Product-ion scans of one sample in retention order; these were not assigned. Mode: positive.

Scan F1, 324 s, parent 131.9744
131.9753;176,
113.9651;167,
92.8997;137,
89.9311;79,
86.0971;1000,
82.9794;53,
80.0539;70

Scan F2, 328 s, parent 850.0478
808.0021;1000,
727.3829;168,
675.9776;158,
582.6334;154,
523.9433;188,
476.8859;147,
324.7787;147,
299.9352;151,
299.1436;164,
284.9212;151,
247.9304;175,
246.9223;185,
245.9391;158,
245.8791;140

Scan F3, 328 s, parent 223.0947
207.1409;109,
199.0872;127,
182.9569;156,
178.0577;193,
177.0560;924,
162.0993;116,
161.0163;105,
151.0680;124,
150.0282;233,
149.0234;1000,
140.9630;91,
140.9238;138,
134.9997;138,
79.0513;113

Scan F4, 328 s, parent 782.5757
782.5743;610,
634.4149;107,
634.2895;113,
599.0413;105,
560.8232;105,
477.7540;107,
426.1571;107,
402.9507;97,
374.0051;115,
237.1560;113,
184.0719;1000,
169.0959;105,
154.8536;118,
98.9839;118

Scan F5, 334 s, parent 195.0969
195.0995;1000,
174.0534;126,
172.8331;87,
158.0273;99,
150.0969;96,
143.0136;99,
138.9070;102,
138.0678;210,
137.0946;102,
135.0458;93,
127.0792;120,
123.0428;81,
83.0229;251,
80.9472;87

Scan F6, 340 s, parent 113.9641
113.9636;1000,
97.9424;114,
90.0188;147,
84.8838;95

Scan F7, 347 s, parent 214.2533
214.2547;1000,
198.0058;163,
181.1248;209,
179.0248;145,
174.9536;251,
173.0374;152,
170.0725;129,
157.0121;167,
144.0015;156,
134.9345;133,
131.9326;255,
119.9460;160,
83.0219;148,
82.0264;186

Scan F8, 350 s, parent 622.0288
622.0287;1000,
575.0786;29,
540.0015;121,
478.0141;35,
396.9897;29,
349.9680;30,
347.1980;29,
331.9506;33,
329.9602;35,
290.9374;35,
289.9400;32,
269.9760;33,
248.9213;45,
210.9205;35

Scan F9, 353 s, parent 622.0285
622.0303;1000,
540.0076;107,
475.9832;36,
462.7157;29,
457.9799;30,
413.9790;52,
412.9576;26,
336.9445;88,
331.9479;39,
290.9333;33,
286.9360;38,
250.9133;55,
247.9296;71,
225.9270;35

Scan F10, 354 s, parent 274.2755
274.2769;1000,
255.2335;71,
251.0709;41,
242.9222;139,
237.2528;57,
236.0541;84,
202.9492;101,
192.0277;81,
158.9936;125,
155.0674;41,
117.0401;112,
106.0869;122

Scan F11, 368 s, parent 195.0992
172.9763;421,
171.0457;491,
166.9038;877,
153.9590;632,
153.0688;632,
152.9770;579,
139.0728;596,
135.1147;474,
135.0323;965,
100.9524;755,
99.0448;1000,
96.0558;544,
95.0483;491,
84.9572;596

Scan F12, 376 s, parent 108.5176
99.5124;162,
98.6621;48,
98.5122;1000,
90.9002;109,
88.0029;376

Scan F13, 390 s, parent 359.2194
359.2155;1000,
357.2465;195,
339.2058;121,
338.1078;201,
325.2374;104,
323.2503;238,
323.1793;117,
301.9068;131,
298.0015;101,
267.8233;111,
243.1225;101,
232.9926;138,
130.9990;117,
113.0605;114

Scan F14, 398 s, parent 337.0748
337.0754;1000,
335.2205;197,
314.9294;82,
273.2047;73,
241.1111;80,
223.0955;67,
222.0806;100,
212.8781;82,
176.0040;64,
166.9778;84,
165.1288;71,
138.0253;109,
115.0367;67,
80.9483;188

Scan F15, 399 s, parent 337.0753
337.0746;1000,
335.2131;43,
305.2022;41,
212.9686;40,
198.9572;37,
190.8747;51,
153.0777;33,
150.9387;43,
133.0273;43,
131.0062;49,
130.0584;47,
125.0273;45,
100.9904;62,
80.9502;40

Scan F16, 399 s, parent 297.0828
285.0325;531,
283.0389;786,
281.0493;1000,
274.0139;398,
265.0214;714,
249.0624;398,
248.9921;428,
247.9671;428,
225.0436;582,
210.9916;521,
210.0092;388,
155.0014;398,
112.9940;398,
91.0567;377

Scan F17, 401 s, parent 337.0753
337.0795;1000,
335.2206;259,
335.1675;117,
320.1635;76,
318.9507;78,
306.0000;117,
278.0044;88,
256.9272;81,
234.0147;76,
207.1576;86,
173.9884;86,
160.0535;125,
98.9747;73,
80.9485;98

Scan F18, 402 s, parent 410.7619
363.2125;157,
361.2039;1000,
352.8197;136,
343.2100;343,
335.0353;178,
266.8889;132,
264.0557;136,
258.9529;141,
253.1036;136,
251.0615;132,
247.1392;157,
240.1057;145,
190.9983;132,
161.0612;215

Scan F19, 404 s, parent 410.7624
409.2250;350,
409.1006;325,
373.0855;325,
361.2229;513,
353.1663;461,
344.1975;709,
343.1952;427,
337.2069;624,
325.9496;419,
315.0573;359,
191.0355;427,
190.9722;316,
179.9396;316,
86.0951;1000

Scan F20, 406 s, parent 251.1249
251.1274;1000,
249.1765;62,
248.0088;59,
233.1957;55,
229.9919;62,
214.9176;77,
211.0984;62,
209.0775;50,
208.9585;112,
168.9266;51,
158.9981;68,
158.0183;70,
110.1070;85,
80.9466;83

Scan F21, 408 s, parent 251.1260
251.1250;1000,
238.9978;127,
227.9761;95,
215.1860;85,
210.8568;69,
179.0664;98,
163.0689;87,
159.0075;101,
149.0136;90,
116.9981;87,
111.1198;85,
95.0270;79,
82.9473;98,
80.9492;71

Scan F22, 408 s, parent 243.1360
243.1343;1000,
227.0308;123,
221.0495;138,
207.0243;141,
200.9606;130,
192.9256;123,
185.9852;188,
175.0276;120,
128.9584;138,
125.0312;130,
115.9672;145,
109.1043;123,
107.0812;123,
101.0705;152

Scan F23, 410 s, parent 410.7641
400.7599;171,
363.2196;194,
362.2311;176,
361.2868;162,
361.1974;347,
353.2932;203,
343.1969;1000,
340.9854;176,
292.9625;194,
281.1129;167,
257.0877;162,
235.1765;234,
215.0871;230,
199.0358;185

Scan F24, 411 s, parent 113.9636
113.9635;1000,
101.0113;45,
94.9067;151

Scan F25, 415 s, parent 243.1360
243.1374;1000,
238.8571;36,
200.8871;35,
177.0928;36,
162.0077;41,
161.0513;40,
156.9776;43,
153.0189;52,
143.9965;55,
142.9634;38,
132.9456;40,
115.9681;52,
101.9466;41,
98.9874;44

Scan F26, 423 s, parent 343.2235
343.2259;1000,
341.2375;278,
325.2533;161,
325.2095;116,
323.2455;110,
305.2604;149,
301.9649;113,
292.8987;137,
255.1394;90,
172.9594;87,
163.1070;113,
161.0592;164,
148.9936;122,
95.0447;96

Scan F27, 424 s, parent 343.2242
343.2233;1000,
341.2470;184,
323.2408;78,
305.0217;118,
284.1576;95,
280.9104;72,
272.8941;64,
266.9608;68,
265.1480;81,
258.2676;66,
210.0879;116,
203.9372;74,
200.9667;78,
146.0879;89

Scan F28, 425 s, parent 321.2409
304.9519;500,
279.1552;923,
257.0914;654,
248.1765;692,
241.0934;1000,
239.1329;481,
233.9120;481,
215.0182;481,
173.1221;866,
164.9836;654,
125.0989;519,
123.1184;635,
123.0434;481,
115.0352;558

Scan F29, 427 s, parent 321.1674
321.1675;1000,
319.2247;214,
319.0627;62,
293.8575;72,
288.9921;62,
279.1673;60,
276.0440;64,
260.9035;66,
244.8501;78,
243.0502;60,
199.8307;55,
149.1299;53,
97.1007;66,
80.9463;53

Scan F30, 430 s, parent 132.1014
132.0997;1000,
130.0768;117,
116.9746;110,
89.0059;172,
86.0967;464

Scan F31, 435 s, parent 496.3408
496.3355;1000,
436.9922;148,
416.2210;145,
390.7091;139,
371.6577;124,
353.0367;130,
344.7918;148,
329.2484;118,
327.2245;139,
280.9150;127,
184.0714;462,
169.9263;136,
104.1084;320,
86.0951;154

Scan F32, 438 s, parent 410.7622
410.7652;644,
371.7327;357,
362.2094;745,
361.2041;1000,
344.1924;650,
343.8932;312,
343.1972;854,
337.2060;395,
302.0978;497,
284.2719;280,
164.0209;255,
143.0099;261,
125.0003;624,
86.0932;255

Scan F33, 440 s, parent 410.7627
365.1972;129,
361.2230;153,
361.1907;226,
349.1253;137,
344.1971;169,
343.1963;1000,
337.2429;121,
337.2009;132,
313.2067;124,
269.0916;108,
205.9957;151,
184.0580;113,
175.0791;124,
124.9963;105

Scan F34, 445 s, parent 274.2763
274.2751;1000,
256.2601;191,
255.2057;166,
231.0990;151,
174.0984;161,
162.0016;196,
140.8943;161,
130.9248;131,
80.9489;161

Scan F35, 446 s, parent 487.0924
487.0872;1000,
466.9469;98,
427.7982;108,
364.7987;95,
360.8966;119,
360.1630;98,
247.9518;106,
223.1745;101,
211.0048;98,
205.9606;132,
167.9658;106,
161.9998;146,
145.0726;103,
80.9498;106

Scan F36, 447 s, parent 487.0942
487.0937;1000,
457.7253;143,
450.7361;134,
422.1594;104,
407.0959;98,
389.7705;190,
337.6710;188,
322.8032;123,
303.1110;137,
278.1765;129,
225.0634;106,
215.1861;92,
163.0181;106,
80.9497;101

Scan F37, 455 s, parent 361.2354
361.2382;1000,
359.2575;118,
337.2013;49,
311.2936;98,
294.9316;63,
258.9277;58,
223.0514;60,
208.0372;61,
196.9635;49,
181.0532;56,
179.1028;74,
163.0742;105,
139.0059;75,
83.0178;67

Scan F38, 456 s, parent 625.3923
625.3951;1000,
623.0351;64,
622.4514;24,
622.0310;450,
586.2215;25,
553.3023;22,
540.0048;54,
486.7604;30,
427.8109;22,
312.9977;22,
289.9418;27,
287.9450;22,
267.9583;23,
191.9548;30

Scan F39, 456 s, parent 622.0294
622.0314;1000,
620.4417;388,
603.4095;58,
414.9665;65,
395.9636;94,
393.9658;57,
329.9603;73,
311.9494;66,
289.9456;60,
277.2209;81,
265.9431;75,
247.9317;70,
233.1897;88,
155.0697;120

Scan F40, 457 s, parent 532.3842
532.3885;1000,
516.3676;417,
515.3476;294,
484.7791;177,
471.3467;181,
465.7675;191,
410.7588;216,
403.2301;466,
331.2101;186,
303.1315;177,
247.8327;225,
209.1134;319,
186.9936;186,
121.0654;461

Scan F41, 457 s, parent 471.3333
471.3307;279,
417.2257;200,
410.7687;217,
390.4249;162,
359.2039;1000,
343.1996;225,
332.3865;183,
277.2184;171,
233.1828;208,
169.0768;175,
168.1060;158,
159.1158;171,
133.0851;358,
125.1405;162

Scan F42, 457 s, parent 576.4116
576.4081;1000,
559.3628;184,
478.3304;224,
477.2571;220,
370.9681;179,
344.2061;175,
343.1917;542,
333.1446;188,
274.0923;220,
261.9200;170,
248.9428;224,
173.0267;238,
121.1154;179,
89.0508;175

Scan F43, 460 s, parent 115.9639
115.9653;1000,
98.0580;88,
92.9518;142,
91.9507;68

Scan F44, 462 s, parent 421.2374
421.2321;1000,
368.1917;227,
367.1902;241,
361.1612;292,
359.1330;245,
331.2192;273,
295.2025;333,
223.0944;236,
191.0214;250,
185.0262;278,
184.0744;282,
163.0151;426,
124.9996;231,
86.0949;278

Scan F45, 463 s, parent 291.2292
291.2318;1000,
281.0216;82,
280.9221;240,
274.1432;84,
249.1068;95,
236.9466;171,
233.1128;108,
233.0710;66,
208.9774;66,
207.0391;87,
199.1465;95

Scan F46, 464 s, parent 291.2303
291.2343;1000,
289.2507;105,
289.1513;142,
267.2000;75,
246.9676;146,
242.2511;112,
229.9682;149,
227.0183;98,
217.0038;98,
206.9932;98,
197.0286;85,
179.0236;129,
143.9959;105,
138.9182;132

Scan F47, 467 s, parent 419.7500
416.8679;448,
381.7456;388,
372.7942;431,
367.2037;483,
363.1683;629,
361.1669;1000,
359.1681;561,
337.2032;405,
313.0760;552,
263.0592;698,
243.0557;414,
189.0034;396,
152.9837;440,
125.0011;724

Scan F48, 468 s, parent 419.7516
382.2316;203,
367.1899;1000,
264.0523;198,
231.0732;341,
228.8870;203,
198.0271;207,
196.1239;240,
195.0185;207,
185.0780;313,
184.0770;226,
163.0169;419,
142.9806;281,
125.0003;277,
86.0949;309

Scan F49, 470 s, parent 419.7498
372.7696;516,
367.1931;361,
361.1753;735,
359.1639;774,
358.1693;381,
357.0786;316,
308.2393;310,
301.1341;303,
196.9891;490,
193.0566;368,
184.0775;297,
163.0158;536,
87.0964;290,
86.0988;1000

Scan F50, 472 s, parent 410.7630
362.2071;81,
361.2076;420,
345.1958;119,
344.1977;442,
343.1952;1000,
331.2145;90,
329.2090;60,
313.2053;90,
243.0365;97,
166.0322;64,
165.0659;76,
163.0101;60,
162.9457;68,
124.9997;161

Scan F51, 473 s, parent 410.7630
410.7601;207,
362.2134;255,
361.2059;498,
344.2011;357,
343.1956;1000,
295.1945;97,
246.8687;59,
232.9593;80,
163.0161;110,
146.9800;57,
125.0024;76,
116.9745;66,
95.0873;58,
86.0960;175

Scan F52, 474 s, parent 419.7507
381.7662;485,
359.1692;660,
350.1673;505,
334.1861;557,
305.0975;464,
259.1011;660,
215.0197;629,
191.0074;526,
184.0795;814,
179.0124;660,
176.9904;526,
167.8590;495,
125.0005;701,
86.0992;1000

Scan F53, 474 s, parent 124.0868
124.0849;1000,
84.9574;81

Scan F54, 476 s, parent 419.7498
367.1979;535,
363.1584;414,
362.1727;422,
361.1762;1000,
357.2445;414,
270.0299;388,
265.0720;474,
227.0195;405,
217.0560;595,
211.0199;724,
170.9684;405,
165.0232;431,
125.0015;552,
86.0981;552

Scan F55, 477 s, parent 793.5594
790.5611;80,
784.6497;43,
783.5771;46,
782.5736;116,
745.4664;80,
505.3709;42,
478.3265;39,
363.6795;32,
186.0784;40,
184.0737;1000,
155.8519;39,
146.9843;56,
86.0953;94,
81.0701;32

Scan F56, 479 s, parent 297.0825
295.1622;393,
280.2290;368,
279.2409;374,
272.9059;294,
266.9966;1000,
266.0171;344,
265.0169;374,
263.2591;399,
256.8873;270,
248.9957;393,
225.0433;276,
214.9384;258,
159.1085;239,
95.0877;258

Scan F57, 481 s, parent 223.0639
223.0655;1000,
211.0110;104,
210.0111;109,
209.0450;130,
209.0088;495,
207.0331;484,
200.9743;120,
194.9976;94,
190.9948;198,
184.9942;102,
149.0900;91,
149.0426;94,
139.9209;99,
84.9585;104

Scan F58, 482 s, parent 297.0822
295.1295;269,
283.0290;524,
281.0583;890,
266.9985;1000,
265.0193;469,
226.0385;269,
225.0400;338,
209.0124;421,
207.0307;255,
205.0166;303,
171.1026;283,
170.1592;427,
168.9846;255,
168.0618;283

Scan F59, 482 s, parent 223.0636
223.0598;1000,
221.0228;313,
212.9673;254,
211.8582;276,
209.0110;739,
208.0256;388,
207.0562;239,
207.0338;672,
206.0021;164,
201.8623;172,
200.9697;157,
191.9998;187,
190.9992;634,
114.9562;202

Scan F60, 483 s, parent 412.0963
412.0901;184,
362.2101;102,
361.2076;532,
344.2055;203,
343.1947;1000,
337.2045;65,
331.2116;65,
223.0658;100,
184.0814;81,
165.0288;64,
163.0167;100,
152.0611;68,
125.0015;88,
86.0969;202

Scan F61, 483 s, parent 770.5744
770.5734;198,
768.5878;76,
768.5424;40,
767.6156;52,
766.5793;41,
712.7935;37,
583.3093;36,
410.7578;42,
259.0379;37,
185.0745;51,
184.0726;1000,
146.9952;42,
124.9990;97,
120.9705;57

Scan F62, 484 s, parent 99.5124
98.0071;212,
97.0097;470,
89.0021;64,
88.0041;1000,
83.9973;107,
78.9975;165,
77.9943;26

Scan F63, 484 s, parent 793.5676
791.0358;56,
790.5468;56,
783.5767;40,
782.5741;69,
651.5380;42,
621.4844;94,
455.2473;38,
296.9997;36,
185.0767;101,
184.0739;1000,
163.0170;35,
146.9832;53,
124.9997;128,
86.0962;93

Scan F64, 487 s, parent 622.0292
622.0291;1000,
540.0107;93,
475.9979;66,
413.9842;62,
410.7720;80,
393.9707;87,
333.9468;49,
331.9519;106,
327.2287;80,
309.1078;45,
289.9481;65,
287.9487;86,
184.0730;54,
80.9464;47

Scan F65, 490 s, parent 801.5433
746.4783;43,
745.4744;56,
622.4885;49,
621.4872;160,
599.5100;49,
526.3310;44,
478.3399;27,
313.2715;37,
203.1808;30,
185.0760;43,
184.0732;1000,
146.9819;160,
124.9985;35,
86.0974;62

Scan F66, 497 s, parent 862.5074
858.9879;266,
849.5406;482,
745.4750;367,
621.5021;578,
603.5354;326,
600.4977;477,
599.4877;404,
572.3693;257,
527.3373;362,
526.3287;404,
479.3380;225,
478.3351;316,
184.0721;1000,
116.0602;280

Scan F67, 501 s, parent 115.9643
115.9631;1000,
92.9516;91

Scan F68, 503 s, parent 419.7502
367.1986;744,
363.1605;737,
362.1854;504,
359.1712;519,
327.9784;421,
211.0230;459,
192.9963;414,
184.0769;978,
166.0615;436,
163.0101;955,
156.0689;444,
142.9790;444,
125.0008;827,
86.0965;1000

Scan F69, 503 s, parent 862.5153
862.5104;502,
858.5955;246,
822.5309;219,
805.5448;377,
804.5678;223,
802.0195;242,
623.4951;233,
621.5007;447,
603.5487;246,
599.5020;646,
298.0350;219,
268.9764;260,
184.0744;1000,
125.0013;246

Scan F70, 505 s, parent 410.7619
410.7643;368,
393.3706;44,
362.2063;124,
361.2070;427,
353.2997;46,
345.2181;79,
344.1996;210,
343.1951;1000,
319.2145;47,
283.1446;69,
190.9991;79,
163.0181;74,
124.9997;73,
86.0963;123

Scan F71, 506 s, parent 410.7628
410.7665;167,
371.7652;54,
362.2101;78,
361.2037;501,
344.1989;180,
343.1937;1000,
343.0613;54,
331.2144;53,
313.1992;93,
304.1263;53,
225.0457;59,
166.0653;53,
125.0001;114,
86.0972;210

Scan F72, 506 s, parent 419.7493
419.7465;434,
372.2747;233,
367.1960;302,
361.1714;403,
359.1623;271,
358.1731;389,
231.0334;316,
212.0258;229,
201.0249;247,
184.0746;1000,
183.0129;247,
163.0141;306,
125.0014;243,
86.0935;260

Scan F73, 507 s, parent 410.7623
410.7655;160,
365.1929;33,
362.2097;73,
361.2049;213,
344.1981;201,
343.1967;1000,
338.2126;33,
331.2181;61,
297.2043;36,
184.0754;90,
166.0656;40,
163.0166;52,
124.9965;32,
86.0972;272

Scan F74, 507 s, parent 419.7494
363.1772;266,
361.1722;221,
359.1666;340,
339.2292;284,
209.0536;269,
199.0137;236,
187.0027;306,
185.0093;380,
184.0733;653,
174.9892;284,
163.0150;402,
140.9861;288,
124.9992;1000,
86.0957;395

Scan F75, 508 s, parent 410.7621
410.7658;362,
362.2141;48,
362.1800;58,
361.2058;424,
344.1978;285,
343.1964;1000,
331.2224;93,
283.3317;46,
259.1350;48,
193.0593;58,
181.0268;101,
167.0429;46,
163.0145;184,
86.0956;66

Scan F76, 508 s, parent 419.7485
393.7221;265,
361.1667;1000,
358.1742;335,
305.1055;320,
263.0566;435,
229.0079;370,
225.0004;260,
213.0195;345,
193.0326;280,
184.0738;460,
166.9949;280,
163.0138;465,
124.9991;445,
86.0956;335

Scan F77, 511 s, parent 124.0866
124.0865;1000,
81.0531;58

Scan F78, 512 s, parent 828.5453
826.5785;54,
819.8692;68,
810.5923;49,
683.8478;53,
645.4882;120,
607.8583;51,
599.5048;50,
506.3512;45,
305.9820;54,
280.1358;48,
276.9774;49,
185.0792;51,
184.0730;1000,
124.9978;67

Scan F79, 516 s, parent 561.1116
561.1132;1000,
504.3447;97,
493.2376;110,
478.3269;136,
475.2493;93,
418.2129;93,
401.2390;87,
344.1975;119,
301.0597;87,
225.0564;97,
131.0877;97,
93.0663;78,
86.0961;142,
85.0652;85

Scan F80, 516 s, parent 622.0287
622.0303;1000,
558.0027;43,
540.0019;133,
477.9881;67,
410.7610;47,
327.9585;40,
285.9517;37,
274.9396;46,
270.9164;53,
248.9176;45,
246.9210;45,
229.9310;35,
226.9191;37,
189.1727;37

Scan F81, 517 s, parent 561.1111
561.1118;1000,
501.2055;68,
478.3357;77,
435.1413;60,
419.9413;59,
401.2263;68,
370.9196;62,
361.2047;81,
339.0011;60,
285.0159;77,
283.0487;101,
227.0463;69,
190.8562;71,
154.1418;57

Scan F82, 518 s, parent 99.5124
98.0101;466,
97.1180;117,
97.0094;718,
91.9178;301,
88.0040;1000,
78.9987;546

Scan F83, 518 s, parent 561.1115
561.1085;1000,
542.3270;312,
531.7191;305,
523.1072;273,
515.9305;375,
481.1765;320,
388.2401;305,
387.9268;375,
282.0537;562,
241.0083;367,
222.1214;266,
216.8693;266,
157.0155;281,
131.0879;297

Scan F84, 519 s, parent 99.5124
98.0070;840,
97.0091;1000,
90.9523;205,
89.0025;449,
88.0037;436,
81.0734;199,
78.9985;545

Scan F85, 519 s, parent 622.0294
622.0280;1000,
558.0185;60,
551.7319;44,
540.0168;68,
512.9250;42,
393.9705;56,
344.1966;45,
309.9520;44,
290.9236;48,
288.9323;66,
285.9491;105,
274.9284;64,
246.9852;50,
185.9470;43

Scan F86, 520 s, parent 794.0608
792.5380;40,
791.5572;22,
790.5580;81,
783.5711;102,
782.5697;278,
745.4729;22,
652.5406;21,
622.4987;35,
621.4886;66,
185.0760;83,
184.0732;1000,
146.9798;67,
124.9981;27,
86.0950;87

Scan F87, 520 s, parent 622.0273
622.0290;1000,
543.1349;40,
540.0098;108,
478.3272;46,
475.9752;46,
393.9607;105,
352.9459;43,
311.9520;68,
301.8367;41,
293.9844;40,
287.9565;52,
243.9373;48,
227.9296;59,
118.0077;44

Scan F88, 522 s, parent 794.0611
791.5668;53,
790.6282;22,
790.5446;48,
784.5826;26,
783.5685;114,
782.5716;150,
651.5357;21,
621.4989;44,
313.2744;30,
185.0784;46,
184.0740;1000,
146.9805;47,
125.0003;44,
86.0979;62

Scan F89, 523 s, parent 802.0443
802.0374;54,
798.6170;26,
746.4919;27,
745.4794;104,
622.4895;57,
621.4863;223,
599.4960;27,
478.3245;50,
313.2740;33,
185.0752;29,
184.0733;1000,
146.9821;183,
125.0012;83,
86.0967;65

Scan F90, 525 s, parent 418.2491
361.1689;485,
358.1740;178,
321.2227;191,
263.0554;191,
223.0280;234,
184.0717;1000,
180.9713;183,
169.0119;176,
163.0171;460,
140.9834;276,
130.9990;214,
124.9981;317,
110.9695;176,
86.0958;648

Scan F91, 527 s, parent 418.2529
361.1679;489,
358.1774;307,
231.0429;294,
229.0396;245,
223.0235;210,
193.0191;192,
184.0739;1000,
171.0297;212,
166.0643;159,
163.0095;174,
155.0036;159,
124.9973;169,
104.1065;174,
86.0996;289

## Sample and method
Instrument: maXis 4G
Sample: run type: blank
Data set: Nobel twin study blood plasma
